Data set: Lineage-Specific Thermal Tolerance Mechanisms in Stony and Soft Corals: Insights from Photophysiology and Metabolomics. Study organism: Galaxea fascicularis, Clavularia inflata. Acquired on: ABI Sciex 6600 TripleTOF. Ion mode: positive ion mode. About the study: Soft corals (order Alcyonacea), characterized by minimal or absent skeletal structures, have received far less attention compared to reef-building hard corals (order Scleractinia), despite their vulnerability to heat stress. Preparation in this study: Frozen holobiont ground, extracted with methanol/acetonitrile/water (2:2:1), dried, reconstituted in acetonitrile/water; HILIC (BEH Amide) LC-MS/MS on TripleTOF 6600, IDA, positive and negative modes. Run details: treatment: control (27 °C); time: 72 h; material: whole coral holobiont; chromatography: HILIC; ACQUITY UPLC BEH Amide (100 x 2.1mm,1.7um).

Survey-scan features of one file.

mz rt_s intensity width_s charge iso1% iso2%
272.164 286 1.0e6 3 - - -
115.087 287 7.2e6 4 - - -
124.087 287 3.6e6 9 - - -
184.058 287 1.4e6 9 - - -
82.065 287 1.3e6 7 - - -
144.065 287 1.2e6 6 - - -
177.066 287 1.1e6 7 - - -
665.266 287 5.7e6 5 1 35 11
88.076 287 3.1e6 5 - - -
221.124 287 2.5e6 4 - - -
125.071 287 1.4e6 18 - - -
220.129 287 1.3e6 4 - - -
804.329 287 1.2e6 5 - - -
192.123 287 1.2e6 6 - - -
790.314 287 1.1e6 11 - - -
679.282 288 5.6e6 5 1 36 -
204.123 288 3.8e6 3 - - -
161.092 288 3.0e6 12 - - -
415.171 288 1.7e6 9 - - -
219.145 289 5.1e6 3 - - -
156.032 289 2.4e6 3 - - -
201.123 289 1.9e6 3 - - -
190.107 290 3.6e6 3 - - -
199.056 291 2.7e6 3 - - -
357.142 291 8.3e6 11 - - -
516.223 291 2.5e6 6 - - -
402.260 292 4.1e6 3 - - -
413.176 292 3.7e6 2 - - -
429.154 292 2.4e6 5 - - -
497.249 293 6.1e6 5 2 57 -
417.704 293 4.7e6 5 2 48 -
276.075 293 2.7e6 5 - - -
182.074 293 1.8e6 9 - - -
242.087 293 1.5e7 6 1 21 18
258.065 293 1.5e7 6 - - -
401.177 293 1.3e7 6 1 31 26
417.154 293 1.0e7 5 1 22 -
409.715 293 8.0e6 4 2 46 -
489.260 293 6.2e6 4 - - -
560.266 293 4.7e6 5 - - -
796.454 293 3.8e6 3 - - -
299.091 293 3.6e6 6 - - -
576.793 293 3.1e6 4 - - -
568.805 293 2.5e6 3 2 90 -
333.202 294 1.1e7 5 1 23 -
102.055 294 9.8e6 10 - - -
283.114 294 6.2e6 6 - - -
142.086 294 4.3e6 11 - - -
79.797 294 2.3e6 6 - - -
260.098 295 4.4e6 6 - - -
659.345 295 2.7e6 6 - - -
303.191 296 3.3e6 10 - - -
355.183 296 3.2e6 7 - - -
358.146 296 1.9e6 8 - - -
343.174 297 5.1e6 7 - - -
155.129 297 2.9e6 13 - - -
160.083 297 7.4e6 11 - - -
144.982 297 2.5e6 16 - - -
196.133 297 2.0e6 5 - - -
666.270 297 1.4e6 11 - - -
325.173 297 1.3e6 3 - - -
105.104 297 1.2e6 9 - - -
115.086 298 9.3e6 3 - - -
125.082 298 2.9e6 3 - - -
163.098 298 2.0e6 13 - - -
112.076 299 2.2e6 8 - - -
145.105 299 1.6e6 11 - - -
160.046 299 1.6e6 11 - - -
156.113 299 8.6e6 5 - - -
104.110 299 2.9e6 4 - - -
166.051 299 2.6e6 14 - - -
111.092 299 2.6e6 7 - - -
101.035 299 1.7e6 26 - - -
554.234 299 1.6e6 13 - - -
113.107 300 3.7e6 5 - - -
174.137 300 3.6e6 5 - - -
158.128 300 1.2e6 5 - - -
158.071 300 1.0e6 8 - - -
115.087 301 1.3e7 8 - - -
228.071 301 5.3e6 6 - - -
244.049 301 3.5e6 5 - - -
172.097 301 1.9e6 3 - - -
160.146 301 1.9e6 5 - - -
128.071 301 7.9e6 8 - - -
318.116 301 5.7e6 3 - - -
410.276 301 4.1e6 3 - - -
665.267 301 3.8e6 7 - - -
250.053 301 2.0e6 5 - - -
190.108 301 2.0e6 8 - - -
73.076 301 2.0e6 8 - - -
423.307 301 1.8e6 9 - - -
160.200 301 1.3e6 6 - - -
159.990 301 1.2e6 6 - - -
96.081 301 1.1e6 8 - - -
212.128 301 1.1e6 6 - - -
85.028 302 1.2e7 4 - - -
429.186 302 1.9e6 10 - - -
143.036 302 1.7e6 26 - - -
144.102 303 1.5e7 13 - - -
83.060 303 9.1e6 9 - - -
